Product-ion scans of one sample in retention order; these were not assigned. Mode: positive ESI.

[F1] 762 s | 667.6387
100.114 4
105.069 7
264.266 3
265.277 3
282.279 5
300.286 3
301.294 2
366.370 4
367.383 3
381.394 2
382.382 13
382.396 2
383.396 15
384.322 16
384.404 13
385.322 4
385.406 9
386.345 34
401.347 7
403.368 8
622.635 3
631.585 2
648.638 2
649.645 100
650.471 2
650.607 2

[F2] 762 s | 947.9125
364.361 2
366.370 2
381.382 6
383.396 6
645.630 2
647.641 79
929.893 16
947.904 100

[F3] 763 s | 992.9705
381.384 3
383.395 3
647.641 55
929.879 6
929.919 2
947.901 100
992.971 2

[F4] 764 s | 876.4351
87.083 3
107.049 2
121.063 3
133.063 5
163.074 4
176.164 2
189.091 2
195.037 12
269.114 2
365.369 4
381.376 4
381.390 6
382.384 7
601.259 3
603.549 3
645.590 5
645.639 17
646.630 83
646.664 12
663.617 6
664.639 30
664.666 5
681.644 20
681.695 4
682.433 4
682.655 100
701.629 4
723.599 18

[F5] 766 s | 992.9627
381.382 2
383.399 3
647.643 63
664.461 2
929.897 11
929.939 5
947.909 100
992.963 6

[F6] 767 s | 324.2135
46.068 100
57.035 3
60.083 26
73.065 6
87.044 10
99.042 19
101.059 11
115.077 6
149.027 34
252.179 12
279.095 25

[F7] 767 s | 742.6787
74.099 11
102.132 4
364.358 3
382.371 4
382.383 13
384.326 34
386.337 4
400.357 7
401.360 16
403.365 5
647.628 69
665.569 5
665.601 73
665.649 7
679.656 5
682.644 38
683.574 7
683.589 4
683.645 100
697.633 7
697.645 5
697.670 6
742.675 10

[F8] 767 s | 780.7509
381.372 9
381.382 8
383.396 5
591.480 17
645.584 2
645.631 100
645.673 2
647.654 13
663.645 23
681.649 92
723.598 37
742.706 5
780.752 7

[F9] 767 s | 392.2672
57.074 8
80.050 73
87.044 69
93.032 3
105.067 21
106.076 7
107.051 18
108.053 4
109.054 32
121.027 15
121.062 6
122.067 11
133.063 81
134.069 67
135.065 6
135.078 12
145.063 12
147.078 12
148.086 13
149.022 100
150.026 57
161.096 17
163.072 33
173.082 34
174.125 5
175.088 14
315.145 18

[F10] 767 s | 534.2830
60.082 12
111.044 5
155.071 36
173.080 63
517.230 100

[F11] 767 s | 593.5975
309.333 21
310.308 100
327.337 32
395.193 3

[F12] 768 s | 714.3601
105.069 5
107.050 5
119.091 4
121.064 8
122.096 5
133.067 9
145.062 3
147.082 10
163.071 20
281.113 5
386.339 100
403.355 6
403.369 19
414.373 15
432.403 6
469.194 2
669.627 88
669.664 5
696.618 10
696.645 15
696.656 5
696.700 11
705.535 8
705.587 21
705.630 21
714.354 12

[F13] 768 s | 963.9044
381.368 9
381.394 10
645.625 100
663.637 28
927.853 7
927.901 2
945.874 18
945.902 7
945.927 2

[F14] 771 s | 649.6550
100.114 11
284.289 2
366.368 8
366.388 4
383.399 52
383.423 3
631.562 17
632.484 15
649.657 100

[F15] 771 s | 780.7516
335.110 8
364.354 5
381.378 23
383.419 4
591.511 3
645.629 86
645.652 9
645.665 11
663.626 27
681.650 100
722.628 13
723.596 34

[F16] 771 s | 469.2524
469.108 19
469.253 100
469.326 49
469.352 8
469.382 4

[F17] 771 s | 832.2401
73.052 6
221.087 27
281.051 31
341.009 4
355.067 77
381.388 4
415.035 2
429.092 14
577.125 8
620.602 6
662.608 3
665.598 15
832.239 100

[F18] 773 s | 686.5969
105.070 8
355.294 2
356.302 3
384.323 12
385.327 16
386.340 69
387.343 32
401.350 8
402.355 10
403.367 26
404.370 11
641.598 2
668.614 100
669.623 58

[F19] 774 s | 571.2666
89.063 25
101.061 44
107.049 95
121.063 19
133.063 50
134.067 15
145.063 73
147.077 42
148.081 42
163.079 100
181.081 59
224.136 26
227.185 26
228.208 26
249.085 55
343.148 32
344.156 32

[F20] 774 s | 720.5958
356.306 2
384.324 9
385.328 19
386.332 13
401.354 7
402.354 15
403.357 9
665.587 3
667.599 100
685.608 20
703.620 47

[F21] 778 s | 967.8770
384.325 25
386.339 3
401.351 29
403.367 3
665.594 100
667.605 22
683.603 13
949.858 20
967.875 91

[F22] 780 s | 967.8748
384.326 23
386.347 3
401.351 28
665.592 100
666.598 2
667.605 11
683.595 10
683.631 2
949.860 19
967.874 86

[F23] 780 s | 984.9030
384.326 21
401.351 24
402.348 2
665.595 92
666.597 19
667.620 7
683.600 15
949.851 21
966.865 3
967.874 100

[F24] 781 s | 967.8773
384.324 22
401.351 27
665.594 100
666.588 2
667.605 7
683.605 13
949.861 18
967.874 91

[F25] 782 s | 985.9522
384.326 10
385.327 6
401.353 13
402.356 9
665.598 31
666.598 60
667.602 8
668.620 4
683.604 4
684.612 8
950.867 17
967.872 3
968.878 100

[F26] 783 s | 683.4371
100.113 3
355.299 3
364.357 3
365.360 4
366.361 3
381.386 10
382.387 22
383.387 14
384.324 31
401.353 23
429.091 3
620.629 3
638.614 2
646.620 3
647.629 93
665.600 100
683.427 14

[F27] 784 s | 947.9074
364.358 3
381.384 9
645.627 70
647.644 8
663.635 14
929.895 13
947.906 100

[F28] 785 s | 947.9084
364.356 2
381.384 7
645.624 60
647.644 4
663.630 12
929.888 7
929.922 3
947.904 100

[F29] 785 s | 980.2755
73.047 1
147.065 3
207.030 2
221.084 9
266.994 1
267.006 1
281.051 21
295.099 5
326.960 1
341.016 11
355.068 19
369.116 1
369.130 1
381.385 2
415.037 7
429.087 25
430.087 1
489.062 1
503.106 18
577.116 1
645.618 5
645.643 2
929.872 1
947.902 1
963.257 1
963.297 1
963.887 1
980.271 100

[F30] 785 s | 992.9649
221.088 2
355.063 3
381.387 8
645.626 59
663.609 3
663.639 13
929.863 2
929.907 8
947.906 100
947.979 10
948.887 3

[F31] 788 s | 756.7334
74.097 3
105.070 4
353.122 2
358.310 6
382.386 2
384.328 4
386.339 41
401.334 3
401.356 3
403.366 23
414.371 45
431.399 16
639.580 16
644.470 4
647.587 2
647.627 8
657.578 3
661.614 4
665.612 4
665.655 3
682.650 4
683.642 8
697.654 100
711.686 4
756.728 89

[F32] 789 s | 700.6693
355.299 5
367.300 2
384.325 38
400.345 2
401.351 31
641.597 3
664.577 3
664.623 2
665.594 100
682.631 2
683.611 26
700.679 7

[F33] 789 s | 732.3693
105.069 4
147.080 4
163.075 5
355.312 10
384.328 58
385.329 18
385.355 6
386.336 34
387.348 17
388.353 14
401.355 36
402.365 6
403.366 9
404.369 9
405.362 16
665.597 94
668.601 41
669.576 6
669.624 100
679.629 6
683.606 25
683.648 6
687.617 52
697.615 12
697.668 9
701.607 27
701.642 29
715.586 14

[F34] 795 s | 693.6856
100.113 6
364.364 5
381.388 26
383.393 7
409.419 3
411.432 31
427.209 4
558.277 4
564.494 3
564.514 8
648.591 2
648.642 6
657.637 2
675.627 5
675.662 100
675.727 7

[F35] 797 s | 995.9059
384.323 8
384.339 3
386.348 2
401.354 12
414.371 14
431.397 9
667.618 3
695.643 91
695.693 5
723.623 3
964.901 2
977.860 5
977.899 9
977.990 2
978.898 2
995.905 100

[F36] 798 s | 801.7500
100.112 4
356.292 2
384.326 12
385.328 17
401.351 15
402.353 14
665.597 20
666.597 100
683.606 4
684.613 19
701.626 11
702.614 47
702.668 6

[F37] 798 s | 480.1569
73.066 4
107.964 3
133.058 3
147.079 5
181.077 2
181.090 2
207.032 9
223.068 13
223.137 5
265.009 3
281.051 8
381.278 5
381.301 3
395.148 8
395.176 100
395.233 7
463.264 16
480.157 13

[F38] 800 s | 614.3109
73.049 8
80.050 100
133.064 12
133.085 11
223.076 9
223.085 10
227.202 35
268.992 11
281.058 10
283.051 20
284.046 8
303.174 8
329.960 8
335.139 9
336.130 17
356.063 29
357.056 20
357.077 28
358.072 30
359.060 28
359.080 21
395.183 9
418.029 10
516.485 8
535.405 8
579.536 8
597.415 9
597.460 17

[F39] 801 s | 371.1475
73.046 13
83.048 5
89.062 6
111.041 9
116.968 2
129.053 11
166.100 4
195.045 14
266.996 35
371.146 100

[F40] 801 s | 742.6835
74.099 12
80.049 11
100.113 3
355.308 4
381.381 9
382.392 16
383.391 6
384.320 41
384.344 4
386.347 18
401.351 34
403.362 19
431.397 4
495.488 7
495.512 9
513.501 7
551.328 5
553.520 11
647.633 66
664.645 3
665.605 100
665.670 5
682.613 5
682.634 5
683.612 30
683.640 16
683.660 35
697.638 8

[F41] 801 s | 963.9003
364.356 1
381.384 5
645.623 65
663.606 2
663.643 12
927.841 3
927.883 4
945.860 4
945.903 13
963.900 100

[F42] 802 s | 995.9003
384.323 12
401.352 16
414.372 12
431.394 17
665.585 2
693.616 2
695.639 87
695.708 4
950.863 2
964.903 2
977.886 9
977.921 8
995.902 100

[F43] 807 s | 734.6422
105.071 8
345.152 10
369.303 7
384.323 33
385.332 11
386.330 12
399.330 7
399.339 9
401.353 21
403.345 10
417.332 11
417.354 16
645.624 8
663.570 37
663.596 29
667.609 47
671.657 20
681.589 100
699.592 16
699.615 17
703.591 11
703.629 28
717.317 18
717.351 15
717.460 14
717.577 22
717.618 88
717.663 8

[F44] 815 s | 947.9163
354.146 1
364.357 4
366.388 2
381.390 9
383.405 2
497.213 2
645.626 38
646.625 2
647.643 37
647.690 1
663.645 11
723.553 1
929.870 5
929.896 6
929.933 2
947.908 100

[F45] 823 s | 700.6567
105.070 2
355.300 3
384.325 40
386.349 2
401.351 30
664.576 3
665.594 100
682.595 2
683.606 24

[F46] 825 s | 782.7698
100.113 4
102.128 37
381.387 9
395.179 6
401.341 4
401.356 9
471.070 4
509.454 22
523.471 16
537.464 5
537.488 13
551.508 6
645.626 9
645.647 5
647.585 3
647.618 9
647.654 13
647.680 3
663.628 9
665.595 21
666.634 3
681.643 40
681.662 20
682.634 5
683.602 4
683.661 20
723.596 26
724.602 100

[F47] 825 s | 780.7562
100.112 3
364.365 8
381.384 24
395.172 2
591.513 5
645.621 100
646.615 3
646.657 4
663.599 3
663.635 21
663.672 6
664.631 2
681.652 80
682.649 2
723.578 7
723.597 6
723.626 14
780.757 7

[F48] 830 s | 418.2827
46.068 74
55.057 6
83.050 8
101.060 24
107.050 3
107.086 2
111.044 45
119.051 4
129.055 61
135.081 6
147.065 4
147.081 4
183.101 27
191.103 2
201.112 100
255.157 4
311.149 9
329.160 18
372.240 4
383.222 3
383.314 2
400.322 6
401.214 81

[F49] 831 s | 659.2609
105.070 5
228.206 2
356.313 2
358.293 2
358.310 8
359.309 10
359.335 2
360.322 4
375.332 2
375.349 1
376.352 6
377.339 5
381.303 2
385.323 4
386.332 10
386.351 5
387.340 12
401.358 2
403.355 3
403.372 3
529.201 2
591.263 1
602.238 2
640.593 2
641.588 23
642.595 23
642.635 8
659.259 100

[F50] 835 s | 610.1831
73.047 12
147.074 3
207.028 4
221.084 27
266.996 27
281.048 35
326.966 3
339.031 6
355.070 100
400.979 20
415.036 8
610.174 59

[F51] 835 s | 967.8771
73.045 4
105.068 4
326.965 2
355.298 2
384.337 7
386.337 7
401.343 32
610.344 17
665.583 11
665.596 38
665.618 8
667.604 80
683.614 26
949.867 34
949.897 17
967.875 100

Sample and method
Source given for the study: unidentified soil organisms
Instrument: TripleTOF 5600
Method: positive mode, TripleTOF 5600
Material: soil
Title: Nitrogen deposition soil samples
